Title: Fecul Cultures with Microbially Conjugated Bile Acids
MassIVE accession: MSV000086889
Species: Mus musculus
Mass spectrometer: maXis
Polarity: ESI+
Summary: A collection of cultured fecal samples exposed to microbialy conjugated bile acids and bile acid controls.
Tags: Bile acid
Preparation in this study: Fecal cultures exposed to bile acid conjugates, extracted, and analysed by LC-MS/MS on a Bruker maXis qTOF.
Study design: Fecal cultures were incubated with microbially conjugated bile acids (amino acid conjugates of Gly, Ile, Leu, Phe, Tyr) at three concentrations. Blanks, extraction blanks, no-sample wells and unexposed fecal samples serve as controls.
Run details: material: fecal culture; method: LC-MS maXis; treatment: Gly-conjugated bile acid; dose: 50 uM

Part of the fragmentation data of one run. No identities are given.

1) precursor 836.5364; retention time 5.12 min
abundant (> 20 %): 429.2576 / 430.2617 / 447.2691. less abundant (5–20 %): 431.2663 / 448.2724. low abundance (≤ 5 %): 353.2428 / 354.2512 / 355.2504 / 371.2563 / 372.2570 / 389.2660 / 390.2693 / 449.2729 / 470.2858 / 836.5353.

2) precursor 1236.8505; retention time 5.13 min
abundant (> 20 %): 424.3009 / 425.3054 / 813.5460 / 830.5720. less abundant (5–20 %): 353.2432 / 389.2640 / 814.5480 / 831.5764 / 835.5262. low abundance (≤ 5 %): 354.2447 / 371.2527 / 390.2670 / 407.2759 / 408.2781 / 426.3094 / 429.2562 / 815.5547 / 832.5805 / 836.5333.

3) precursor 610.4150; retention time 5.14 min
abundant (> 20 %): 335.2329 / 353.2444 / 354.2485 / 371.2541 / 389.2635. less abundant (5–20 %): 245.1528 / 271.1672 / 317.2226 / 372.2571 / 390.2669 / 407.2726. low abundance (≤ 5 %): 195.1378 / 227.1393 / 253.1592 / 254.1517 / 272.1687 / 297.1842 / 311.1997 / 336.2332 / 355.2501 / 373.2545 / 391.2619.

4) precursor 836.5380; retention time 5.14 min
abundant (> 20 %): 429.2587 / 430.2613 / 447.2689. less abundant (5–20 %): 431.2656 / 448.2708. low abundance (≤ 5 %): 336.2350 / 353.2447 / 354.2477 / 355.2438 / 371.2554 / 372.2597 / 389.2641 / 390.2663 / 424.3037 / 425.3071 / 449.2754 / 470.2874 / 836.5359.

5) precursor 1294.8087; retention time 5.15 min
abundant (> 20 %): 835.5322 / 836.5375. less abundant (5–20 %): 424.3056 / 425.3036 / 429.2584 / 482.2601 / 830.5709 / 831.5828 / 837.5358 / 888.5403 / 889.5429 / 890.5377 / 893.4954. low abundance (≤ 5 %): 407.2790 / 430.2600 / 447.2696 / 487.2253 / 813.5459 / 814.5504 / 832.5922 / 838.5370 / 1294.8092.

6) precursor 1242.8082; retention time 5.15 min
abundant (> 20 %): 424.3018 / 425.3052 / 429.2593 / 835.5323 / 836.5362 / 837.5315. less abundant (5–20 %): 354.2542 / 426.3068 / 430.2662 / 447.2642 / 815.5555 / 838.5387. low abundance (≤ 5 %): 353.2502 / 372.2556 / 389.2611 / 390.2663 / 407.2755 / 448.2782 / 813.5445 / 814.5540 / 831.5764 / 832.5724.

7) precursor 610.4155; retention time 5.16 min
abundant (> 20 %): 335.2347 / 353.2430 / 354.2444 / 371.2558 / 389.2677. less abundant (5–20 %): 245.1524 / 253.1515 / 271.1664 / 317.2306 / 336.2398 / 372.2549 / 390.2591 / 407.2733. low abundance (≤ 5 %): 145.1016 / 185.0778 / 209.1102 / 251.0864 / 279.1680 / 307.2508 / 328.2701 / 424.2992 / 553.2451.

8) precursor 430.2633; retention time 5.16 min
abundant (> 20 %): 101.0585 / 159.1151 / 172.1270 / 193.1908 / 197.0776 / 201.1236 / 213.1642.

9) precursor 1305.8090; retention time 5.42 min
abundant (> 20 %): 489.2344 / 490.2348 / 839.5618 / 840.5634 / 841.5775 / 897.5214 / 898.5219 / 899.5284. less abundant (5–20 %): 431.2764 / 491.2390 / 842.5734 / 861.5371 / 862.5646 / 900.5207. low abundance (≤ 5 %): 432.2752 / 485.3187 / 492.2385 / 892.5671 / 893.5651 / 894.5816 / 895.5599 / 901.5298.

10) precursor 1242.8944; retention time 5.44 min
abundant (> 20 %): 426.3181 / 427.3222 / 817.5782 / 818.5815 / 834.6028 / 835.6076. less abundant (5–20 %): 373.2715 / 819.5845 / 836.6114 / 839.5620. low abundance (≤ 5 %): 355.2600 / 374.2727 / 391.2816 / 428.3262 / 431.2742 / 632.9120 / 799.5685 / 800.5652 / 820.5871 / 837.6100 / 840.5631 / 855.5264.

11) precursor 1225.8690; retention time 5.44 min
abundant (> 20 %): 373.2713 / 817.5803 / 818.5834. less abundant (5–20 %): 355.2606 / 374.2744 / 391.2823 / 799.5715 / 800.5711 / 819.5871. low abundance (≤ 5 %): 356.2639 / 375.2807 / 392.2856 / 781.5560 / 782.5605 / 801.5745 / 820.5886.

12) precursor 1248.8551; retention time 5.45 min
abundant (> 20 %): 426.3160 / 427.3227 / 431.2739 / 818.5802 / 819.5821 / 839.5602 / 840.5626. less abundant (5–20 %): 373.2726 / 374.2748 / 428.3234 / 432.2784 / 817.5790 / 820.5938 / 834.6108 / 835.6081 / 836.6104 / 837.6042 / 841.5679. low abundance (≤ 5 %): 355.2564 / 449.2831 / 800.5729 / 842.5767.

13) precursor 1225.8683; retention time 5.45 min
abundant (> 20 %): 373.2694 / 817.5771 / 818.5812. less abundant (5–20 %): 355.2590 / 374.2727 / 391.2797 / 799.5654 / 800.5714 / 819.5833. low abundance (≤ 5 %): 356.2618 / 375.2772 / 392.2836 / 781.5532 / 782.5577 / 801.5756 / 820.5848.

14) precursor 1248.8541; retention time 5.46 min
abundant (> 20 %): 426.3204 / 427.3229 / 431.2740 / 818.5845 / 819.5861 / 839.5634 / 840.5657. less abundant (5–20 %): 373.2722 / 374.2726 / 428.3246 / 432.2794 / 817.5787 / 820.5877 / 834.6132 / 835.6140 / 836.6120 / 837.6157 / 841.5632. low abundance (≤ 5 %): 355.2576 / 800.5801 / 842.5665 / 855.5304.

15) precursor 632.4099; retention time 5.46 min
abundant (> 20 %): 355.2610 / 356.2632 / 373.2711. less abundant (5–20 %): 223.0904 / 374.2730 / 431.2718 / 465.2443. low abundance (≤ 5 %): 221.1568 / 225.1078 / 227.0884 / 287.2027 / 319.2373 / 337.2506 / 357.2633 / 410.2520 / 410.7441 / 420.2688 / 432.2846 / 447.2320 / 466.2490 / 483.2608 / 588.8788.

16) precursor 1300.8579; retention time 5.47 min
abundant (> 20 %): 839.5649 / 840.5618. less abundant (5–20 %): 431.2737 / 841.5816 / 892.5643 / 897.5291. low abundance (≤ 5 %): 373.2643 / 432.2805 / 484.3445 / 485.3423 / 489.2359 / 817.5978 / 835.6064 / 836.6218 / 841.4724 / 842.5849 / 855.5329 / 861.5631 / 893.5571 / 894.5565 / 898.5077 / 898.5818.

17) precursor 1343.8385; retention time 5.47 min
abundant (> 20 %): 839.5604 / 840.5627. less abundant (5–20 %): 431.2801 / 841.5615. low abundance (≤ 5 %): 183.1082 / 529.2533 / 797.4478 / 837.5225 / 842.1941 / 842.5693 / 938.5557 / 1053.8037 / 1065.8572.

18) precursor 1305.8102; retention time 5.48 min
abundant (> 20 %): 489.2317 / 491.2308 / 839.5637 / 840.5656 / 841.5692 / 897.5214 / 898.5222 / 899.5265. less abundant (5–20 %): 431.2746 / 432.2817 / 490.2373 / 842.5920 / 861.5475 / 862.5464 / 900.5262 / 901.5356. low abundance (≤ 5 %): 492.2311 / 863.5249 / 893.5620 / 894.5688 / 895.5095 / 895.5602.

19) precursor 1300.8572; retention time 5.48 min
abundant (> 20 %): 839.5645 / 840.5654. less abundant (5–20 %): 431.2767 / 489.2283 / 841.5764 / 897.5314. low abundance (≤ 5 %): 432.2710 / 483.3456 / 484.2716 / 490.2456 / 818.6068 / 835.5942 / 838.5272 / 861.5441 / 892.5583 / 893.5817 / 894.5703 / 895.5873 / 898.5258 / 1185.4918 / 1247.8566 / 1300.8409.

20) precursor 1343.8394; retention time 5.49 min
abundant (> 20 %): 839.5641 / 840.5675. less abundant (5–20 %): 431.2827 / 841.5714. low abundance (≤ 5 %): 937.5355 / 1248.8816 / 1266.9971 / 1283.5780 / 1340.5182.

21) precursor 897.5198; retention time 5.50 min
abundant (> 20 %): 431.2713 / 432.2739 / 489.2309 / 490.2386 / 491.2312. less abundant (5–20 %): 433.2820 / 485.2243 / 487.2144 / 515.2476 / 840.5622 / 861.5338. low abundance (≤ 5 %): 104.0510 / 137.0551 / 225.0678 / 230.1105 / 231.1157 / 374.2709 / 478.2070 / 488.2239 / 491.0708 / 523.2408 / 841.5649.

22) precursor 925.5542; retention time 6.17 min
abundant (> 20 %): 445.2946 / 503.2528 / 504.2643 / 505.2584 / 922.0245. less abundant (5–20 %): 277.1803 / 369.2831 / 446.2924 / 501.2592 / 867.5879 / 923.0256. low abundance (≤ 5 %): 153.0913 / 177.0970 / 179.1110 / 204.0906 / 272.1197 / 370.3022 / 413.1881 / 498.2676 / 505.0614 / 506.2844 / 661.1995.

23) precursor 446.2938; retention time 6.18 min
abundant (> 20 %): 446.2939. less abundant (5–20 %): 93.0683 / 95.0823 / 99.0400 / 109.0611 / 153.0498 / 185.1323.

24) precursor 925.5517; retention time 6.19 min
abundant (> 20 %): 503.2505 / 504.2522 / 505.2479 / 922.0082. less abundant (5–20 %): 445.2884 / 506.2502 / 922.9950. low abundance (≤ 5 %): 143.0756 / 187.1175 / 210.0830 / 291.1876 / 321.1736 / 387.2871 / 446.3029 / 447.2944 / 457.2354 / 483.2444 / 501.2600 / 529.2651 / 694.1631 / 868.5987 / 925.5517.

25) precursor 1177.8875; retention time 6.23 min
abundant (> 20 %): 357.2762 / 358.2794 / 375.2866 / 785.5900 / 786.5928. less abundant (5–20 %): 376.2904 / 393.2970 / 767.5789 / 787.5964. low abundance (≤ 5 %): 339.2652 / 359.2829 / 377.2939 / 394.3002 / 749.5726 / 768.5809 / 769.5845 / 788.6000.

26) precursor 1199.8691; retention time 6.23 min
abundant (> 20 %): 415.2795 / 416.2838 / 807.5725 / 808.5763. less abundant (5–20 %): 433.2910 / 809.5790. low abundance (≤ 5 %): 417.2864 / 434.2940 / 456.3037 / 810.5827.

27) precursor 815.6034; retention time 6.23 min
abundant (> 20 %): 357.2807 / 369.2779 / 387.2874 / 388.2885. less abundant (5–20 %): 184.0708 / 259.1764 / 319.2402 / 337.2528 / 370.2843 / 371.2808 / 385.2752 / 389.2889. low abundance (≤ 5 %): 123.1141 / 159.1137 / 227.1327 / 276.2053 / 338.2603 / 355.2588 / 358.2819 / 423.2359 / 425.1735 / 712.3674.

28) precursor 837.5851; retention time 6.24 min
abundant (> 20 %): 445.2911 / 446.2920. less abundant (5–20 %): 137.0610 / 251.2001 / 276.1150 / 295.1937 / 319.0708 / 357.2682 / 358.2701 / 369.2733 / 383.1708 / 387.2761 / 415.2725 / 441.2415 / 443.1850 / 443.2822 / 444.1601 / 444.2741 / 445.2008 / 449.2312 / 463.3080 / 469.2440.

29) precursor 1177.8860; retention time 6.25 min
abundant (> 20 %): 357.2760 / 358.2796 / 375.2867 / 785.5908 / 786.5937. less abundant (5–20 %): 376.2905 / 393.2977 / 767.5800 / 768.5822 / 787.5967. low abundance (≤ 5 %): 339.2651 / 359.2818 / 377.2935 / 394.3011 / 769.5870 / 788.6008.

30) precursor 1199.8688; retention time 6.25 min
abundant (> 20 %): 415.2810 / 416.2843 / 807.5759 / 808.5800. less abundant (5–20 %): 433.2919 / 809.5839. low abundance (≤ 5 %): 417.2878 / 434.2949 / 456.3119 / 810.5854.

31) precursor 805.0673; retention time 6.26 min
abundant (> 20 %): 415.2793. less abundant (5–20 %): 357.2763 / 410.3239 / 416.2827 / 433.2896. low abundance (≤ 5 %): 358.2807 / 375.2890 / 376.2896 / 411.3288 / 417.2866 / 434.2880 / 608.4189 / 608.9209 / 609.4171 / 785.5900.

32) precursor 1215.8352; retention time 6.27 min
abundant (> 20 %): 431.2525 / 823.5369 / 824.5411. less abundant (5–20 %): 432.2586 / 825.5532. low abundance (≤ 5 %): 418.2935 / 433.2486 / 449.2725 / 822.5502 / 826.5659 / 827.5275 / 828.5381 / 1215.8391.

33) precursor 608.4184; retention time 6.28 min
abundant (> 20 %): 357.2743 / 358.2783. less abundant (5–20 %): 195.1337 / 243.2080 / 359.2916 / 449.2569 / 450.2547 / 467.2646. low abundance (≤ 5 %): 115.0680 / 135.1093 / 157.0851 / 163.1480 / 215.1732 / 247.1660 / 259.1647 / 321.2516 / 339.2662 / 375.2931 / 410.3472 / 468.2607 / 599.4089 / 599.9112.

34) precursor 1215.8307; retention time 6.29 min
abundant (> 20 %): 431.2532 / 823.5377 / 824.5474. less abundant (5–20 %): 432.2614 / 825.5388. low abundance (≤ 5 %): 277.1094 / 383.2405 / 433.2533 / 434.2580 / 820.0607 / 821.5060 / 822.5271 / 823.8516 / 826.5506 / 827.5240.

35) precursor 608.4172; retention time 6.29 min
abundant (> 20 %): 357.2747 / 358.2791. less abundant (5–20 %): 123.0445 / 149.1329 / 183.1003 / 215.1333 / 243.2038 / 321.2584 / 359.2853 / 431.2466 / 448.2377 / 449.2489 / 467.2632 / 599.9349 / 608.4255. low abundance (≤ 5 %): 104.0681 / 125.0932 / 195.1168 / 215.1794 / 247.1240 / 365.1342 / 375.2866.

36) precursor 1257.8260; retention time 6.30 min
abundant (> 20 %): 473.2384 / 474.2401 / 475.2358. less abundant (5–20 %): 476.2383 / 865.5297 / 866.5284 / 867.5342. low abundance (≤ 5 %): 415.2810 / 416.2800 / 471.2183 / 472.2290 / 807.5840 / 808.5747 / 829.5723 / 830.5500 / 868.5551 / 869.5472.

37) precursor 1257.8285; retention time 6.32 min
abundant (> 20 %): 473.2394 / 474.2427 / 475.2375 / 865.5339. less abundant (5–20 %): 471.2202 / 476.2437 / 866.5450 / 867.5380 / 868.5322. low abundance (≤ 5 %): 416.2804 / 472.2263 / 477.2352 / 807.5832 / 808.5685 / 829.5609 / 863.5186 / 864.5167.

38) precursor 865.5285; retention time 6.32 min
abundant (> 20 %): 473.2374 / 475.2323. less abundant (5–20 %): 137.0578 / 239.1191 / 245.0646 / 333.2028 / 385.1761 / 393.1789 / 403.2229 / 435.2724 / 437.2614 / 438.2672 / 455.2139 / 471.2253 / 474.2404 / 476.2389 / 477.2651 / 521.2869 / 553.2621 / 560.2932. low abundance (≤ 5 %): 431.1419 / 467.2189.

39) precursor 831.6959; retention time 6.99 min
abundant (> 20 %): 184.0707. less abundant (5–20 %): 123.0394 / 147.0236 / 175.1309 / 177.0856 / 203.0299 / 211.0992 / 234.1235 / 235.0610 / 239.0885 / 295.0735 / 357.0663 / 377.2016 / 397.1883 / 455.2272 / 665.8782.

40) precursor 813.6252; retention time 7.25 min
abundant (> 20 %): 184.0711 / 371.2923 / 372.2987. less abundant (5–20 %): 123.0817 / 133.0994 / 164.0862 / 178.1665 / 197.0773 / 274.9207 / 337.1592 / 339.2578 / 381.2222 / 407.1736 / 407.2000 / 409.1704 / 409.2162 / 411.1928. low abundance (≤ 5 %): 83.0481 / 123.1177 / 175.1522 / 253.1062 / 497.2511.

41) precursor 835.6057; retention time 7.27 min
abundant (> 20 %): 184.0723 / 429.2959 / 430.2975 / 447.3011. less abundant (5–20 %): 157.0974 / 189.0118 / 195.1030 / 210.0521 / 255.1476 / 321.1444 / 371.2926 / 411.2243 / 425.1943 / 427.0595 / 431.1881 / 431.2960 / 441.2252 / 494.3411 / 833.6915. low abundance (≤ 5 %): 199.0441 / 209.0795 / 425.2852.

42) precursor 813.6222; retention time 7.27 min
abundant (> 20 %): 184.0708 / 371.2929 / 372.2907. less abundant (5–20 %): 107.9673 / 149.0949 / 169.1190 / 209.1531 / 249.1808 / 255.1149 / 284.9507 / 297.1747 / 335.1727 / 339.2691 / 371.2418 / 373.2918 / 403.1902 / 407.2406 / 409.1679 / 497.2616. low abundance (≤ 5 %): 224.0944 / 261.1786 / 389.2992.

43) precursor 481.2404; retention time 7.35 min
abundant (> 20 %): 121.0598 / 123.0401 / 123.0788 / 137.0570 / 177.0881 / 179.0643 / 181.0820 / 209.0808 / 237.1110 / 265.0986 / 267.1204. less abundant (5–20 %): 95.0865 / 113.0591 / 137.0975 / 163.0783 / 179.1077 / 195.1031 / 263.1276 / 269.1419 / 279.1224 / 341.3128 / 479.2580.

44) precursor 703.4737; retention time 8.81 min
abundant (> 20 %): 335.2195 / 703.4760. less abundant (5–20 %): 123.0400 / 151.1460 / 183.0614 / 184.0706 / 197.0794 / 253.1022 / 267.1236 / 336.2244 / 343.1778 / 391.2454 / 563.5021 / 564.5080. low abundance (≤ 5 %): 118.0981 / 181.0451 / 195.0963 / 251.2314 / 313.1609 / 325.1573 / 370.2653 / 399.1875.

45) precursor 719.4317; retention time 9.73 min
abundant (> 20 %): 184.0716 / 197.0812 / 327.1392 / 329.1538. less abundant (5–20 %): 123.0372 / 137.0553 / 181.0771 / 183.0600 / 185.0715 / 193.0853 / 195.0983 / 225.0999 / 255.1177 / 255.2243 / 261.1971 / 327.1782 / 328.1454 / 330.1584 / 402.3324 / 413.2571 / 717.5170. low abundance (≤ 5 %): 180.1468.

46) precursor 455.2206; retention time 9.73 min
abundant (> 20 %): 189.0152 / 301.1402 / 413.2624 / 414.2656. less abundant (5–20 %): 98.0676 / 109.1007 / 111.0802 / 121.1018 / 129.0907 / 137.0950 / 149.1305 / 161.1327 / 163.1116 / 165.0891 / 167.1458 / 171.0012 / 172.0067 / 190.0066 / 192.0722 / 313.1288 / 417.2657 / 453.2389.

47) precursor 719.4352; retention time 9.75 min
abundant (> 20 %): 183.0623 / 184.0726 / 327.1405 / 329.1558 / 330.1640. less abundant (5–20 %): 118.0881 / 123.0403 / 125.0920 / 137.0543 / 153.0514 / 165.0519 / 197.0744 / 211.0990 / 255.1197 / 283.1111 / 325.1509 / 326.1604 / 327.1778 / 328.1745 / 413.2670 / 575.5009 / 577.5151.

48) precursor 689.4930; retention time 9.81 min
abundant (> 20 %): 335.2183 / 689.4945. less abundant (5–20 %): 81.0695 / 99.0407 / 123.0377 / 125.0245 / 137.0560 / 179.0637 / 181.0789 / 195.0975 / 197.0754 / 209.0819 / 211.0911 / 220.2225 / 253.0987 / 255.1155 / 266.1442 / 297.0916 / 329.1513 / 391.2423 / 407.2376 / 421.2178.

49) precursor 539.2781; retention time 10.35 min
abundant (> 20 %): 282.2769. less abundant (5–20 %): 123.0385 / 163.1508 / 177.0937 / 179.1030 / 181.0775 / 195.0997 / 209.0806 / 223.0885 / 251.1218 / 263.1198 / 267.1104 / 279.1208 / 279.1537 / 281.2993 / 283.2802 / 295.1154 / 295.1494 / 299.3010 / 311.1479 / 323.1472 / 337.1517.

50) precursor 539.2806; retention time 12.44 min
abundant (> 20 %): 137.0545 / 193.0809 / 264.2686. less abundant (5–20 %): 121.0616 / 123.0408 / 177.0850 / 181.0812 / 195.0972 / 205.0824 / 209.0785 / 221.1135 / 223.0945 / 235.1676 / 237.1054 / 251.1223 / 265.2691 / 279.1172 / 279.1506 / 282.2781 / 289.1013 / 293.1377 / 294.1779.

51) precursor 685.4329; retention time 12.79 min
abundant (> 20 %): 123.0401 / 329.1534 / 685.4265. less abundant (5–20 %): 165.0483 / 193.0832 / 238.1087 / 249.1116 / 251.1213 / 253.1066 / 255.1194 / 256.1209 / 293.1663 / 311.1445 / 327.1807 / 345.1476 / 355.1271 / 357.1431 / 369.1944 / 381.1873 / 383.2114 / 441.2056 / 555.2758.

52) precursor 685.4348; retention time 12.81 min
abundant (> 20 %): 685.4354. less abundant (5–20 %): 123.0380 / 165.0509 / 179.0709 / 181.0858 / 191.0270 / 193.0841 / 197.0698 / 209.0780 / 237.1118 / 240.0882 / 255.1229 / 293.1677 / 295.1566 / 313.1690 / 327.1441 / 333.2089 / 363.1721 / 365.2045 / 369.1874 / 383.1685 / 683.3402.

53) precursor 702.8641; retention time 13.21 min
abundant (> 20 %): 158.9650 / 226.9494 / 563.4901. less abundant (5–20 %): 137.1299 / 362.9168 / 430.9134 / 564.5186. low abundance (≤ 5 %): 90.9745 / 139.0669 / 173.0171 / 183.1153 / 211.0353 / 221.2209 / 226.9855 / 228.9450 / 237.1247 / 294.9355 / 337.2114 / 598.4243.

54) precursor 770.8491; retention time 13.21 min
abundant (> 20 %): 226.9492 / 430.9104. less abundant (5–20 %): 123.0433 / 235.0946 / 294.9346 / 362.9254 / 569.9835. low abundance (≤ 5 %): 120.9644 / 158.9627 / 162.0446 / 242.9204 / 343.0167 / 361.1689 / 394.9902 / 434.9324 / 498.9203 / 500.9500 / 569.1860 / 768.4693.

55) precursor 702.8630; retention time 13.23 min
abundant (> 20 %): 226.9500. less abundant (5–20 %): 158.9650 / 294.9390 / 362.9239 / 563.5042. low abundance (≤ 5 %): 80.0203 / 95.0859 / 120.9644 / 123.0384 / 137.1349 / 227.9519 / 326.2858 / 363.0036 / 430.9139 / 452.1664 / 459.4327 / 506.2889.

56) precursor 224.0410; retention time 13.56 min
abundant (> 20 %): 97.9671 / 113.9630 / 116.9706 / 117.9766 / 130.9793 / 131.9715 / 132.9610 / 155.9727 / 159.9679. less abundant (5–20 %): 84.9574 / 91.0523 / 101.9482 / 114.9487 / 129.9753 / 134.0212 / 139.0024 / 153.0040 / 156.9925 / 179.9751 / 182.9253 / 187.0090 / 211.0670.
